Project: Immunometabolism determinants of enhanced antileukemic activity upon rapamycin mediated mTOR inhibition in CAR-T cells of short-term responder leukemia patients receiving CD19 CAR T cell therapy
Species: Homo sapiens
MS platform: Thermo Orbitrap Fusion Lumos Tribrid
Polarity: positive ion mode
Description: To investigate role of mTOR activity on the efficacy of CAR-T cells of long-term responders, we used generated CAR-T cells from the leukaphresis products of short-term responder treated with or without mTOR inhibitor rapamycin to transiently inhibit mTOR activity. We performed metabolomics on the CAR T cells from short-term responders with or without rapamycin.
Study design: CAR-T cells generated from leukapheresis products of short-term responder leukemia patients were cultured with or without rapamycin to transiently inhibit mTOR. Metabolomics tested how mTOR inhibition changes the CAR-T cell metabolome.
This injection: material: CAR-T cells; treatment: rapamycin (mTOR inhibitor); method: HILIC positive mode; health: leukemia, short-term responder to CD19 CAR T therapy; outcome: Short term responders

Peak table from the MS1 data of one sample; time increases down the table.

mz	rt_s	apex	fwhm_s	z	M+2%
81.0447	174	6.7e5	4	-	-
242.2844	174	1.6e5	11	-	-
121.9661	175	1.2e6	5	-	-
97.0760	175	7.7e5	15	-	-
607.5571	175	3.0e5	45	-	-
672.3427	175	1.5e5	6	-	-
656.5698	175	1.4e5	8	-	-
284.3314	176	3.9e5	9	1	-
330.3366	176	1.8e5	12	-	-
591.5344	177	1.9e5	14	-	-
339.3451	177	9.0e5	116	1	-
316.3211	177	2.8e5	12	-	-
183.1017	177	1.6e5	7	-	-
766.5592	178	3.2e5	12	1	-
124.0757	178	2.3e5	86	-	-
749.5319	178	1.4e5	13	-	-
221.0922	179	2.9e5	46	-	-
146.0601	179	1.7e5	25	-	-
112.0618	179	1.3e5	6	-	-
121.9661	180	1.4e6	8	-	-
81.0447	180	7.4e5	8	-	-
144.9880	180	3.8e5	20	-	-
379.2487	180	2.1e5	9	-	-
811.6029	180	1.9e5	20	-	-
227.0094	180	1.4e5	87	-	-
102.1323	180	4.4e5	3	-	-
412.3211	180	1.6e5	9	-	-
339.2893	180	1.5e5	32	-	-
210.1601	180	1.2e5	47	-	-
144.9850	181	2.4e5	5	-	-
808.5845	181	2.3e5	19	-	-
575.5029	181	1.4e5	16	-	-
131.1624	182	2.6e5	84	-	-
175.0867	182	1.8e5	17	-	-
649.4653	182	1.2e5	12	-	-
214.2529	182	2.6e5	11	-	-
812.6146	183	1.5e5	27	-	-
102.1306	184	6.3e5	9	-	-
814.6310	184	1.2e5	24	-	-
104.1070	185	2.1e5	3	-	-
148.0968	185	6.2e5	64	-	-
247.0939	186	4.3e5	31	-	-
144.9887	186	4.0e5	9	-	-
810.5993	186	3.3e5	26	-	-
123.9643	186	7.3e5	55	-	-
164.0069	186	1.4e5	13	-	-
178.0711	187	3.6e5	19	-	-
178.2872	187	1.6e5	8	-	-
194.1176	187	1.3e5	148	-	-
376.2328	187	1.2e5	12	-	-
288.2899	188	8.2e5	12	-	-
782.5694	188	3.7e5	20	-	-
401.2621	188	2.8e5	10	2	-
200.1281	188	1.7e5	48	-	-
105.9535	188	6.9e5	60	-	-
254.0243	188	1.8e5	31	-	-
144.9873	189	3.1e5	16	-	-
137.0710	189	1.3e5	185	-	-
198.1852	189	1.2e5	75	-	-
339.1845	189	3.6e5	8	1	-
289.2934	189	1.5e5	10	-	-
100.0757	191	7.7e5	3	-	-
97.0760	191	7.0e5	8	-	-
81.0447	192	6.5e5	5	-	-
96.0444	192	1.4e5	28	-	-
126.9720	192	1.3e5	72	-	-
786.5999	192	8.3e5	28	1	-
100.0757	194	8.4e5	8	-	-
203.2199	194	1.6e5	70	-	-
610.1835	194	1.3e5	9	-	-
277.1911	195	3.8e5	120	-	-
274.2742	195	3.6e5	13	1	-
318.1912	195	1.4e5	97	-	-
81.0447	195	7.5e5	13	-	-
788.6144	195	5.6e5	50	-	-
784.5831	195	2.2e5	30	-	-
346.1317	195	1.5e5	105	-	-
219.0959	195	1.4e5	33	-	-
423.2751	196	2.9e5	11	2	-
137.0790	197	6.6e5	8	-	-
119.0685	198	3.0e5	10	-	-
789.6189	198	2.6e5	29	-	-
432.2800	198	1.2e5	6	-	-
121.0396	199	1.2e5	13	-	-
102.1309	199	6.5e5	8	-	-
355.0621	199	1.4e5	6	-	-
139.0502	200	1.8e5	20	-	-
199.1805	200	1.7e5	69	-	-
119.0855	200	1.6e5	116	-	-
100.0756	201	6.3e5	2	-	-
146.9832	201	1.5e5	7	-	-
774.5995	201	1.4e5	33	-	-
746.6061	202	2.4e5	19	-	-
383.1745	202	4.1e5	10	1	-
718.5730	203	1.7e5	41	-	-
100.0757	203	6.7e5	7	-	-
531.4076	203	1.7e5	28	-	-
548.3272	203	1.4e5	39	-	-
169.0971	204	1.4e5	33	-	-
102.1312	205	8.0e5	10	-	-
144.9877	205	7.1e5	3	-	-
144.9890	205	5.0e5	6	-	-
145.9792	205	3.8e5	63	-	-
258.2793	205	3.1e5	11	-	-
146.9872	205	2.3e5	11	-	-
74.0982	205	1.5e5	6	-	-
181.0334	205	1.4e5	15	-	-
293.1751	205	1.2e5	62	-	-
761.5876	205	9.6e5	32	1	-
758.5687	206	3.1e5	21	-	-
103.9553	207	1.4e6	29	-	-
103.1339	207	1.5e5	7	-	-
235.9132	207	3.4e5	35	-	-
445.2885	207	2.9e5	11	2	-
193.0063	207	1.8e5	34	-	-
750.5422	207	1.2e5	3	-	-
81.0447	208	7.4e5	6	-	-
102.1307	208	6.6e5	7	-	-
97.0760	208	6.6e5	14	-	-
102.1311	208	6.5e5	16	-	-
145.0760	208	2.8e5	18	-	-
144.9754	208	2.4e5	6	-	-
218.0925	208	8.8e5	47	-	-
733.5564	208	2.6e5	24	-	-
186.9932	208	1.8e5	31	-	-
102.1238	209	2.0e5	3	-	-
102.1341	210	1.4e5	8	-	-
136.0617	210	1.3e6	3	-	-
97.0760	210	6.0e5	3	-	-
144.9907	210	1.4e5	4	-	-
200.2008	210	1.3e5	14	-	-
652.5381	210	1.2e5	48	-	-
732.5532	211	4.6e5	46	-	-
653.5497	211	2.6e5	49	-	-
181.1336	211	1.3e5	15	-	-
193.1628	213	3.6e5	12	-	-
174.1489	213	2.8e5	11	-	-
720.5894	213	1.9e5	15	-	-
812.5773	213	1.4e5	53	-	-
81.0447	214	7.5e5	4	-	-
121.9661	214	1.4e6	4	-	-
136.0617	214	1.3e6	8	-	-
212.1182	214	1.3e5	13	-	-
734.5686	215	7.6e5	108	1	15
211.9973	215	1.3e5	7	-	-
97.0760	215	6.1e5	7	-	-
112.0505	217	2.8e5	123	-	-
148.0967	217	6.1e5	16	-	-
228.2324	217	2.9e5	18	-	-
707.5412	217	1.5e5	30	-	-
100.0757	218	7.3e5	16	-	-
808.5475	218	2.1e5	26	1	-
139.1230	218	7.7e5	14	-	-
467.3010	218	2.9e5	11	2	-
272.2949	218	1.4e5	14	-	-
121.9661	219	1.5e6	4	-	-
81.0447	219	7.4e5	9	-	-
144.9882	219	4.1e5	23	-	-
786.5630	220	1.8e5	27	-	-
337.1428	221	1.9e5	59	-	-
146.9871	221	1.6e5	15	-	-
629.5496	222	4.6e5	115	-	-
230.2480	222	3.2e5	13	-	-
102.1223	222	2.3e5	3	-	-
655.5653	222	2.1e5	51	1	-
665.4605	222	1.4e5	39	-	-
654.5537	222	1.4e5	35	-	-
706.5375	224	2.4e5	49	-	-
130.1590	225	7.6e5	5	-	-
81.0447	225	6.8e5	3	-	-
810.5624	225	1.8e5	30	-	-
392.2280	225	1.6e5	42	-	-
466.1753	225	2.3e5	10	-	-
125.0903	225	2.1e5	43	-	-
102.1226	225	2.1e5	10	-	-
141.0659	225	2.0e5	33	-	-
139.1230	226	8.0e5	10	-	-
449.1488	228	2.5e5	13	-	-
489.3142	228	2.4e5	12	-	-
126.9720	228	1.3e5	78	-	-
121.9661	228	1.2e6	7	-	-
81.0447	228	7.5e5	3	-	-
238.1915	228	1.6e5	32	-	-
100.0757	229	8.0e5	18	-	-
631.5648	229	2.4e5	33	-	-
144.9887	229	3.5e5	21	-	-
102.1312	230	6.4e5	19	-	-
489.8162	230	1.5e5	13	-	-
169.0971	230	1.5e5	41	-	-
74.0984	230	1.3e5	7	-	-
92.0576	230	1.3e5	15	-	-
136.0617	230	1.1e6	8	-	-
630.5534	230	2.3e5	46	-	-
137.0790	231	8.6e5	11	-	-
81.0447	232	6.9e5	3	-	-
231.1241	232	1.2e5	33	-	-
139.1230	232	8.1e5	7	-	-
244.2636	232	2.4e5	13	-	-
762.5634	233	7.6e5	59	-	-
760.5485	233	1.4e5	25	1	-
137.0790	233	9.1e5	4	-	-
81.0447	233	7.0e5	3	-	-
119.0685	233	4.9e5	40	-	-
780.5751	233	3.7e5	62	-	-
105.9535	234	4.9e5	6	-	-
180.1019	234	1.6e5	5	-	-
121.9661	235	1.2e6	5	-	-
280.1907	235	1.3e5	80	-	-
137.0458	236	1.4e5	15	-	-
107.0684	236	1.3e5	24	-	-
251.0775	236	1.7e5	9	-	-
121.9661	237	1.6e6	4	-	-
103.9553	237	1.3e6	6	-	-
763.5667	237	3.9e5	52	-	-
254.0242	237	1.9e5	12	-	-
162.9689	239	1.4e5	49	-	-
270.1450	239	1.4e5	44	-	-
103.9553	239	1.4e6	6	-	-
146.9871	240	1.5e5	44	-	-
136.0617	240	1.2e6	7	1	-
137.0790	240	8.9e5	5	-	-
139.1230	240	8.2e5	18	-	-
764.5702	240	1.3e5	13	-	-
102.1306	241	5.8e5	14	-	-
781.5785	242	1.7e5	43	-	-
173.0710	242	1.4e5	52	-	-
299.1621	242	1.8e5	14	-	-
137.0790	243	8.9e5	2	-	-
102.1227	243	1.5e5	6	-	-
81.0447	244	7.1e5	10	-	-
121.9661	245	1.3e6	6	-	-
103.9553	245	1.2e6	16	-	-
130.1590	245	7.4e5	6	-	-
123.9643	245	6.3e5	41	-	-
105.9535	245	5.9e5	18	-	-
185.9587	245	3.4e5	5	-	-
511.3272	245	1.9e5	14	-	-
274.1650	245	1.3e5	70	-	-
103.1340	247	1.4e5	8	-	-
97.0760	247	6.9e5	22	-	-
81.0447	247	6.7e5	2	-	-
121.9661	248	1.3e6	3	-	-
74.0983	249	1.3e5	5	-	-
137.0790	250	9.9e5	17	1	-
100.0757	250	7.4e5	7	-	-
209.1536	250	1.7e5	98	-	-
144.9736	252	2.5e5	4	-	-
121.9661	252	1.4e6	13	-	-
144.9885	252	3.7e5	21	-	-
102.1313	253	6.6e5	18	-	-
100.0757	254	7.2e5	6	-	-
136.0617	256	1.1e6	6	-	-
165.1386	256	1.5e5	3	-	-
167.1542	257	1.2e5	42	-	-
97.0760	257	6.6e5	4	-	-
533.3405	258	1.7e5	11	2	-
680.4799	259	3.7e5	230	-	-
153.1386	259	1.4e5	140	-	-
218.2115	259	1.3e5	45	-	-
100.0757	259	7.9e5	12	-	-
123.0916	259	1.3e5	102	-	-
81.0447	260	8.0e5	4	-	-
647.4586	260	7.4e5	186	-	-
627.5346	260	6.1e5	109	1	-
364.1422	260	1.9e5	109	-	-
321.3154	260	1.3e5	50	-	-
125.0709	261	3.5e5	192	-	-
146.9831	262	2.4e5	6	-	-
102.1310	262	7.1e5	11	-	-
74.0983	262	1.8e5	15	-	-
121.9661	263	9.0e5	2	-	-
148.0968	263	6.2e5	95	-	-
122.0812	263	1.8e5	114	-	-
139.1230	264	8.4e5	11	1	-
81.0447	264	7.5e5	8	-	-
97.0760	265	6.3e5	8	-	-
254.0242	266	1.3e5	15	-	-
121.9661	266	1.4e6	3	-	-
144.9750	266	2.7e5	5	-	-
214.1438	266	1.3e5	19	-	-
113.0709	267	4.6e5	41	-	-
97.0760	269	6.5e5	13	-	-
121.9661	270	1.4e6	5	-	-
113.0458	270	3.2e5	71	-	-
127.0866	271	7.3e5	39	-	-
102.1240	271	2.3e5	6	-	-
100.0757	272	6.7e5	16	-	-
127.1230	272	1.3e5	48	-	-
81.0447	272	6.9e5	4	-	-
75.0997	272	4.3e5	49	-	-
72.0807	273	1.2e5	56	-	-
121.9661	274	1.6e6	7	-	-
123.9643	274	7.9e5	21	-	-
185.9587	274	4.4e5	4	-	-
145.9791	274	4.1e5	4	-	-
238.1915	274	1.3e5	37	-	-
105.9535	274	6.7e5	25	-	-
268.9234	274	3.6e5	23	-	-
233.9150	274	3.3e5	5	-	-
224.1759	274	1.6e5	57	-	-
107.0491	276	5.1e5	91	-	-
254.0241	276	1.4e5	5	-	-
274.9552	276	1.3e5	31	-	-
102.1313	277	7.3e5	12	-	-
74.0979	277	1.2e5	4	-	-
81.0447	277	6.5e5	3	-	-
139.1230	278	7.4e5	13	-	-
816.7018	280	1.8e5	12	-	-
408.2230	281	1.3e5	81	-	-
282.2793	281	5.7e5	17	-	-
145.0971	281	1.8e5	23	-	-
121.9662	283	1.3e6	5	-	-
127.0866	283	6.9e5	32	-	-
300.2900	283	5.1e5	15	-	-
706.5926	283	2.5e5	73	-	-
230.2480	283	1.6e5	53	-	-
102.1311	283	7.9e5	11	-	-
385.3465	284	1.2e5	19	-	-
194.1176	284	1.2e5	32	-	-
254.1752	284	1.3e5	31	-	-
139.0754	284	1.3e5	22	-	-
100.0757	285	7.8e5	8	-	-
814.6869	285	3.2e5	137	-	-
160.1332	285	1.3e5	14	-	-
293.2226	285	1.2e5	37	-	-
146.9871	286	2.3e5	18	-	-
144.9735	286	2.0e5	10	-	-
445.1201	286	1.5e5	44	-	-
854.5680	287	2.8e5	9	1	-
105.9535	287	7.9e5	37	-	-
95.0603	287	4.1e5	102	-	-
570.4575	287	1.2e5	101	-	-
99.0553	288	5.9e5	39	-	-
858.5990	288	4.6e5	11	-	-
321.3155	288	1.3e5	25	-	-
214.9875	289	1.8e5	30	-	-
139.1230	290	8.0e5	16	-	-
145.9792	290	4.9e5	10	-	-
144.9752	290	2.8e5	5	-	-
144.9939	290	1.4e5	5	-	-
791.5776	290	1.9e5	10	-	-
112.0393	290	1.7e5	25	-	-
187.9569	290	1.6e5	4	-	-
146.9833	291	2.3e5	13	-	-
859.6025	292	2.9e5	11	-	-
860.6139	292	3.4e5	16	-	-
790.5740	292	2.9e5	11	-	-
824.6519	292	2.2e5	22	-	-
863.6336	292	1.4e5	18	-	-
81.0447	293	7.7e5	10	-	-
787.6681	293	1.8e5	59	-	-
857.5874	293	2.1e5	11	-	-
720.5899	294	1.3e5	16	-	-
732.5530	295	1.2e5	34	-	-
97.0396	295	2.1e5	67	-	-
856.5837	296	3.9e5	13	-	-
818.6057	296	3.4e5	10	1	-
681.4839	296	2.1e5	5	-	-
861.6178	296	1.9e5	10	-	-
865.6497	296	1.6e5	18	1	-
144.9887	296	4.9e5	27	-	-
820.6207	296	4.6e5	14	1	-
144.9938	296	1.3e5	6	-	-
100.0757	297	7.8e5	10	-	-
129.0658	297	4.9e5	26	-	-
830.5688	297	4.3e5	11	1	-
610.1844	297	1.2e5	18	-	-
862.6294	298	2.1e5	21	-	-
731.6063	298	1.3e5	60	-	-
74.0982	299	2.9e5	19	-	-
388.2542	299	1.5e5	60	-	-
254.0244	299	1.3e5	21	-	-
99.0552	299	6.7e5	11	-	-
864.6460	299	2.5e5	18	-	-
139.1230	300	7.8e5	9	-	-
81.0447	300	7.3e5	4	-	-
213.1133	300	2.4e5	68	-	-
343.2956	300	1.3e5	6	-	-
804.5899	300	1.6e5	14	1	-
86.0600	301	1.3e6	11	-	-
143.0816	301	1.7e5	57	-	-
577.3668	301	1.2e5	12	-	-
835.6037	302	1.2e6	15	-	-
806.6067	302	1.5e5	14	-	-
822.6366	302	3.5e5	17	-	-
94.0651	302	1.4e5	19	-	-
100.0756	303	6.6e5	3	-	-
103.1338	303	1.4e5	5	-	-
86.0600	304	1.4e6	3	-	-
838.6294	304	1.3e6	17	1	-
822.5992	304	3.0e5	12	-	-
824.6144	304	2.4e5	17	-	-
120.0808	304	1.8e5	44	-	-
394.3528	304	1.7e5	18	-	-
841.6492	304	1.7e5	18	-	-
792.5899	304	7.4e5	18	1	-
147.0552	304	1.5e5	47	-	-
354.3368	304	1.4e5	13	-	-
837.6188	305	1.0e6	21	-	-
81.0447	305	7.8e5	3	-	-
